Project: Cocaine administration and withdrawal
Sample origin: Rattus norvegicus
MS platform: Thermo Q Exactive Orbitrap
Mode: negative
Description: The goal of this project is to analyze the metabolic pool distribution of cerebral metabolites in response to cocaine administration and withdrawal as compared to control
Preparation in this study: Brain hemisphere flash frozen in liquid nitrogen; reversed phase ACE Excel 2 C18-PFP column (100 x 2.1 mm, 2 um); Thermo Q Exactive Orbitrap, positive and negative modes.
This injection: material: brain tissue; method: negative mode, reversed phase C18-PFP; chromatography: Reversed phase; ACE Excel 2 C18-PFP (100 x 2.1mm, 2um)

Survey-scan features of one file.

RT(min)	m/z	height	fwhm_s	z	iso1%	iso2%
2.18	350.2	3.3e4	2	1	24	-
2.18	178.1	2.0e4	3	-	-	-
2.18	859.2	1.7e4	4	1	75	-
2.18	651.2	1.2e4	5	-	-	-
2.18	581.9	1.0e4	2	-	-	-
2.18	527.2	8.5e3	2	-	-	-
2.18	324.2	7.4e3	3	-	-	-
2.18	504.4	7.1e3	4	-	-	-
2.18	995.8	7.1e3	3	-	-	-
2.18	881.3	6.5e3	3	-	-	-
2.18	520.2	6.1e3	3	-	-	-
2.18	696.2	6.1e3	5	-	-	-
2.18	323.1	6.0e3	3	-	-	-
2.18	909.0	5.9e3	3	-	-	-
2.18	827.4	5.7e3	4	-	-	-
2.19	505.2	1.1e4	3	-	-	-
2.19	843.1	7.6e3	3	-	-	-
2.19	500.4	7.6e3	4	-	-	-
2.19	760.0	6.1e3	3	-	-	-
2.19	893.4	5.5e3	3	-	-	-
2.20	420.1	2.0e4	2	1	30	-
2.20	265.1	1.5e4	2	-	-	-
2.21	288.2	7.1e3	2	-	-	-
2.21	297.1	1.7e4	2	-	-	-
2.21	660.3	1.1e4	3	1	44	-
2.22	654.0	2.1e4	2	1	39	-
2.22	378.2	1.1e4	2	1	28	-
2.22	227.2	9.7e3	2	-	-	-
2.22	396.2	7.2e3	6	-	-	-
2.23	416.2	3.7e4	2	1	37	-
2.23	368.2	1.1e4	2	1	40	23
2.23	584.1	9.2e3	3	-	-	-
2.23	737.1	7.2e3	4	-	-	-
2.24	458.1	2.2e4	2	1	26	-
2.24	461.2	1.4e4	2	1	39	-
2.24	719.2	1.2e4	3	-	-	-
2.24	730.0	8.3e3	2	1	73	-
2.24	325.2	6.0e3	6	-	-	-
2.25	414.2	3.8e4	2	-	-	-
2.25	373.1	2.7e4	2	-	-	-
2.25	358.1	2.2e4	3	-	-	-
2.25	608.0	2.1e4	2	-	-	-
2.25	460.2	9.5e3	2	-	-	-
2.25	122.0	9.5e3	2	-	-	-
2.25	606.1	9.1e3	2	-	-	-
2.25	866.4	8.2e3	2	-	-	-
2.25	469.1	7.9e3	3	1	49	-
2.25	867.4	7.9e3	2	-	-	-
2.25	607.2	7.3e3	4	-	-	-
2.25	367.2	1.5e4	2	-	-	-
2.26	455.2	1.7e4	2	1	24	-
2.26	498.5	1.4e4	2	-	-	-
2.26	576.1	1.1e4	2	-	-	-
2.26	411.2	1.1e4	2	-	-	-
2.26	521.3	1.0e4	2	1	32	-
2.26	271.1	9.3e3	2	-	-	-
2.26	326.2	8.9e3	3	-	-	-
2.26	192.1	8.5e3	3	-	-	-
2.26	531.8	6.7e3	3	-	-	-
2.27	282.2	3.3e4	2	1	24	-
2.27	352.2	7.8e3	2	-	-	-
2.28	354.2	6.9e3	2	-	-	-
2.28	738.0	5.9e3	7	-	-	-
2.28	784.2	3.6e4	2	1	52	17
2.28	311.2	1.8e4	2	-	-	-
2.28	332.3	1.4e4	3	-	-	-
2.28	516.3	8.7e3	2	1	43	-
2.28	269.2	5.9e3	3	-	-	-
2.29	397.2	1.2e4	2	-	-	-
2.29	384.2	7.5e3	2	-	-	-
2.29	188.1	5.8e3	2	-	-	-
2.30	933.2	7.9e3	3	-	-	-
2.31	329.2	6.0e3	3	-	-	-
2.32	772.3	3.1e4	2	-	-	-
2.32	299.1	1.3e4	2	1	24	-
2.32	328.1	9.6e3	2	-	-	-
2.32	658.0	9.2e3	3	1	44	-
2.32	287.1	6.4e3	3	-	-	-
2.32	149.1	6.4e3	5	-	-	-
2.32	506.2	5.9e3	2	-	-	-
2.32	233.1	1.9e4	2	-	-	-
2.32	608.2	1.7e4	2	-	-	-
2.32	358.1	1.3e4	2	-	-	-
2.32	376.1	6.4e3	2	-	-	-
2.32	312.1	5.8e3	3	-	-	-
2.33	258.1	2.5e4	2	1	21	-
2.33	265.2	9.1e3	2	-	-	-
2.33	303.9	5.8e3	2	-	-	-
2.34	418.3	8.8e3	2	-	-	-
2.34	388.2	6.1e3	3	-	-	-
2.35	477.2	2.3e4	2	1	28	-
2.35	666.2	6.7e3	5	-	-	-
2.36	373.2	3.1e4	2	1	21	-
2.36	422.3	6.2e3	2	-	-	-
2.36	248.0	2.7e4	2	1	19	-
2.36	963.4	8.3e3	2	1	49	26
2.36	204.0	8.0e3	3	-	-	-
2.37	394.1	1.4e4	2	1	43	-
2.37	667.5	1.4e4	3	1	69	25
2.37	272.1	1.4e4	2	1	13	-
2.37	326.2	1.3e4	3	-	-	-
2.37	330.2	8.3e3	2	1	24	-
2.37	310.2	7.4e3	2	-	-	-
2.37	468.1	6.3e3	3	-	-	-
2.38	707.1	9.5e3	2	-	-	-
2.38	411.2	6.1e3	2	-	-	-
2.38	178.1	5.8e3	2	-	-	-
2.39	267.2	2.4e4	2	-	-	-
2.39	706.3	1.1e4	2	-	-	-
2.39	325.2	1.0e4	2	-	-	-
2.39	383.3	7.9e3	3	-	-	-
2.39	648.2	1.8e4	4	1	36	19
2.39	445.2	1.6e4	2	-	-	-
2.39	444.1	1.2e4	2	-	-	-
2.39	624.0	1.0e4	2	1	46	21
2.39	353.2	7.4e3	2	-	-	-
2.40	852.3	2.3e4	2	1	58	27
2.40	368.1	2.1e4	2	1	16	-
2.40	458.2	1.7e4	2	1	21	-
2.40	874.2	7.3e3	2	1	51	-
2.41	370.3	1.6e4	2	1	22	26
2.41	572.1	1.0e4	3	1	36	27
2.42	322.1	2.0e4	2	1	19	13
2.42	170.1	6.3e3	2	-	-	-
2.43	373.1	1.6e4	2	-	-	-
2.43	471.2	9.2e3	2	-	-	-
2.43	314.2	6.8e3	3	-	-	-
2.43	288.1	3.2e4	2	1	16	-
2.43	224.1	1.8e4	2	-	-	-
2.43	192.1	1.3e4	2	1	21	-
2.43	463.2	8.0e3	4	-	-	-
2.43	519.9	7.8e3	2	-	-	-
2.43	485.2	7.1e3	2	-	-	-
2.43	580.2	6.2e3	3	1	54	-
2.43	504.2	6.0e3	3	-	-	-
2.43	542.3	5.7e3	2	-	-	-
2.44	261.2	1.5e4	2	-	-	-
2.44	387.1	1.2e4	2	-	-	-
2.44	431.3	9.1e3	2	1	25	-
2.44	253.1	8.9e3	3	1	25	-
2.44	493.0	7.4e3	2	-	-	-
2.44	507.1	7.2e3	3	1	48	-
2.45	275.1	1.6e4	2	-	-	-
2.45	506.2	8.3e3	2	-	-	-
2.46	227.1	1.7e4	2	1	20	20
2.46	226.2	9.9e3	21	-	-	-
2.46	418.2	5.6e3	4	-	-	-
2.47	457.1	1.2e4	2	-	-	-
2.47	576.2	1.2e4	2	1	45	28
2.47	468.0	8.8e3	2	1	32	30
2.47	273.1	2.3e4	2	-	-	-
2.47	417.3	9.7e3	3	-	-	-
2.48	297.1	7.7e3	2	-	-	-
2.49	302.1	1.2e4	2	1	27	-
2.49	410.2	7.0e3	2	-	-	-
2.50	363.1	2.4e4	2	1	26	-
2.50	690.1	2.1e4	3	1	39	26
2.50	402.2	1.6e4	2	1	27	26
2.50	931.4	1.3e4	2	1	85	-
2.50	870.9	8.2e3	3	1	55	-
2.50	450.2	5.7e3	2	-	-	-
2.50	804.9	5.5e3	2	1	68	-
2.51	245.2	1.2e4	2	-	-	-
2.51	502.2	6.8e3	3	-	-	-
2.52	126.1	1.7e4	2	-	-	-
2.52	265.2	7.1e3	2	-	-	-
2.54	214.1	1.1e4	2	-	-	-
2.54	144.1	9.9e3	2	-	-	-
2.54	549.2	6.1e3	2	-	-	-
2.54	578.2	6.1e3	4	-	-	-
2.55	543.2	1.6e4	3	1	37	20
2.55	462.3	8.7e3	2	-	-	-
2.56	407.1	7.8e3	3	-	-	-
2.56	427.3	7.2e3	2	1	37	-
2.56	388.3	6.8e3	2	-	-	-
2.57	389.2	3.6e4	2	-	-	-
2.57	441.1	1.3e4	4	1	27	18
2.57	576.2	1.2e4	5	-	-	-
2.58	618.9	1.3e4	1	1	36	-
2.58	215.1	1.1e4	3	-	-	-
2.58	265.1	9.9e3	2	-	-	-
2.58	385.2	9.0e3	2	1	31	-
2.58	259.1	8.3e3	2	-	-	-
2.58	478.2	1.3e4	4	-	-	-
2.58	373.1	1.1e4	3	-	-	-
2.58	796.0	8.8e3	3	-	-	-
2.58	901.2	6.8e3	5	-	-	-
2.58	302.2	6.6e3	2	-	-	-
2.58	712.1	5.8e3	4	-	-	-
2.59	436.1	1.3e4	3	1	28	-
2.59	657.3	1.0e4	2	1	39	-
2.60	829.1	8.7e3	3	1	62	-
2.61	271.1	2.9e4	2	1	11	-
2.61	353.2	1.5e4	3	1	27	-
2.61	850.9	6.0e3	4	-	-	-
2.62	123.1	8.0e3	2	-	-	-
2.62	786.5	6.9e3	3	-	-	-
2.62	288.2	5.8e3	2	-	-	-
2.63	411.1	2.5e4	2	1	24	-
2.63	803.2	2.1e4	2	1	65	25
